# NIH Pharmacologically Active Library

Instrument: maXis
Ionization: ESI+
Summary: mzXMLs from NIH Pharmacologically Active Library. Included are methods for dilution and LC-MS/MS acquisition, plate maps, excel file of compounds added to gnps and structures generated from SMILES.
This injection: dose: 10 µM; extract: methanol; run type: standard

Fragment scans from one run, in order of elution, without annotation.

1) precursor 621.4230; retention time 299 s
| m/z | rel. int. |
|---|---|
| 195.0626 | 296 |
| 224.0952 | 218 |
| 239.0217 | 240 |
| 242.9502 | 206 |
| 247.0204 | 290 |
| 256.8672 | 218 |
| 290.8895 | 234 |
| 310.1433 | 229 |
| 331.1974 | 257 |
| 384.7425 | 262 |
| 426.1483 | 234 |
| 478.0055 | 257 |
| 500.4604 | 246 |
| 527.6102 | 206 |
| 546.1673 | 240 |
| 555.5051 | 223 |
| 619.4057 | 999 |
| 621.4138 | 871 |

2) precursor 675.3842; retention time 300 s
| m/z | rel. int. |
|---|---|
| 59.0512 | 239 |
| 167.0746 | 245 |
| 242.0623 | 196 |
| 266.8738 | 208 |
| 266.9226 | 202 |
| 269.0535 | 184 |
| 276.2015 | 202 |
| 289.1743 | 270 |
| 322.1769 | 999 |
| 323.1673 | 184 |
| 359.2413 | 215 |
| 449.1850 | 257 |
| 460.8389 | 221 |
| 477.0659 | 331 |
| 500.8968 | 264 |
| 513.1630 | 221 |
| 581.1015 | 245 |
| 617.0693 | 331 |

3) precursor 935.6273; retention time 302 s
| m/z | rel. int. |
|---|---|
| 282.2474 | 68 |
| 300.1547 | 64 |
| 392.8466 | 67 |
| 401.1506 | 72 |
| 421.2072 | 261 |
| 422.2074 | 106 |
| 449.5522 | 61 |
| 462.4041 | 64 |
| 489.2060 | 100 |
| 493.8569 | 61 |
| 500.1933 | 69 |
| 536.2078 | 81 |
| 537.1815 | 64 |
| 537.3877 | 999 |
| 538.3959 | 479 |
| 539.3985 | 182 |
| 541.1367 | 98 |
| 625.9463 | 78 |

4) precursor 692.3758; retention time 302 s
| m/z | rel. int. |
|---|---|
| 92.9773 | 132 |
| 104.9876 | 147 |
| 110.0976 | 144 |
| 209.1279 | 381 |
| 209.1579 | 153 |
| 210.1286 | 267 |
| 295.1397 | 180 |
| 297.2294 | 153 |
| 322.1793 | 999 |
| 323.1840 | 318 |
| 324.1862 | 189 |
| 354.2042 | 186 |
| 370.1728 | 186 |
| 421.2020 | 276 |
| 421.2341 | 153 |
| 480.2667 | 186 |
| 500.1615 | 135 |
| 517.0977 | 159 |

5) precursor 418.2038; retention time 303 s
| m/z | rel. int. |
|---|---|
| 110.0956 | 281 |
| 117.0704 | 999 |
| 118.0721 | 409 |
| 160.1105 | 330 |
| 209.1317 | 654 |
| 247.0752 | 461 |
| 263.0661 | 315 |
| 264.0668 | 254 |
| 265.0835 | 470 |
| 277.0504 | 330 |
| 281.0744 | 293 |
| 291.1010 | 437 |
| 295.0535 | 409 |
| 297.1944 | 538 |
| 298.2053 | 275 |
| 313.0674 | 324 |
| 353.1867 | 244 |
| 393.1493 | 287 |

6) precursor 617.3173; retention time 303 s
| m/z | rel. int. |
|---|---|
| 117.0687 | 249 |
| 209.1269 | 444 |
| 265.0826 | 149 |
| 277.0504 | 177 |
| 283.0995 | 191 |
| 297.1971 | 222 |
| 298.1965 | 164 |
| 301.1034 | 149 |
| 325.1918 | 127 |
| 353.1833 | 293 |
| 354.1845 | 167 |
| 395.1763 | 265 |
| 395.6818 | 224 |
| 418.1996 | 999 |
| 418.7018 | 614 |
| 419.2019 | 328 |
| 455.1822 | 192 |
| 456.1845 | 163 |

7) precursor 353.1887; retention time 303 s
| m/z | rel. int. |
|---|---|
| 75.0290 | 133 |
| 91.0566 | 433 |
| 101.1204 | 300 |
| 110.0997 | 291 |
| 117.0714 | 633 |
| 118.0706 | 241 |
| 138.0821 | 350 |
| 142.1270 | 266 |
| 160.1115 | 999 |
| 171.9696 | 241 |
| 174.9895 | 191 |
| 188.0029 | 175 |
| 196.1648 | 117 |
| 209.1272 | 333 |
| 221.1225 | 325 |
| 297.1928 | 291 |
| 298.1921 | 258 |
| 351.2359 | 142 |

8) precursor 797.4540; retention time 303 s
| m/z | rel. int. |
|---|---|
| 110.0949 | 38 |
| 117.0686 | 277 |
| 118.0715 | 68 |
| 138.0909 | 31 |
| 160.1105 | 128 |
| 209.1277 | 999 |
| 210.1319 | 127 |
| 211.1305 | 27 |
| 234.1461 | 51 |
| 297.1950 | 444 |
| 298.1978 | 155 |
| 325.1874 | 156 |
| 326.1939 | 44 |
| 353.1833 | 573 |
| 354.1882 | 131 |
| 398.2371 | 47 |
| 399.2259 | 370 |
| 400.2268 | 113 |

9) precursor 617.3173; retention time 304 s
| m/z | rel. int. |
|---|---|
| 117.0685 | 425 |
| 160.1100 | 376 |
| 209.1272 | 619 |
| 265.0875 | 160 |
| 283.0974 | 177 |
| 297.1899 | 423 |
| 298.1970 | 245 |
| 301.1057 | 158 |
| 383.1635 | 191 |
| 395.6823 | 269 |
| 404.1849 | 193 |
| 404.6969 | 282 |
| 418.1991 | 999 |
| 418.6996 | 563 |
| 419.1984 | 226 |
| 419.7058 | 220 |
| 421.2118 | 236 |
| 437.1741 | 205 |

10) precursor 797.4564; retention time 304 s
| m/z | rel. int. |
|---|---|
| 117.0694 | 303 |
| 118.0721 | 48 |
| 138.0931 | 42 |
| 160.1103 | 120 |
| 161.1134 | 46 |
| 209.1277 | 999 |
| 210.1304 | 113 |
| 211.1329 | 62 |
| 235.1427 | 47 |
| 297.1935 | 426 |
| 298.1947 | 111 |
| 325.1907 | 134 |
| 326.1927 | 81 |
| 353.1851 | 564 |
| 354.1868 | 190 |
| 398.2413 | 76 |
| 399.2246 | 465 |
| 400.2311 | 157 |

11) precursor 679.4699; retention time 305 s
| m/z | rel. int. |
|---|---|
| 117.0692 | 330 |
| 219.0437 | 393 |
| 279.1360 | 330 |
| 283.2210 | 338 |
| 303.1168 | 338 |
| 338.0198 | 322 |
| 339.2175 | 330 |
| 350.0916 | 370 |
| 362.1555 | 330 |
| 412.4464 | 322 |
| 418.1817 | 401 |
| 419.7094 | 354 |
| 421.1971 | 999 |
| 422.2086 | 574 |
| 484.1735 | 322 |
| 543.7599 | 401 |
| 597.7766 | 409 |
| 598.1027 | 354 |

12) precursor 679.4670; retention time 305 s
| m/z | rel. int. |
|---|---|
| 110.0329 | 31 |
| 133.0420 | 29 |
| 236.1194 | 34 |
| 243.0261 | 26 |
| 281.1882 | 26 |
| 283.2612 | 27 |
| 300.1578 | 31 |
| 313.1964 | 28 |
| 401.1781 | 26 |
| 421.1985 | 41 |
| 425.0516 | 27 |
| 451.1525 | 28 |
| 505.3097 | 28 |
| 547.3302 | 28 |
| 589.8902 | 39 |
| 592.1741 | 28 |
| 668.5452 | 27 |
| 679.4587 | 999 |
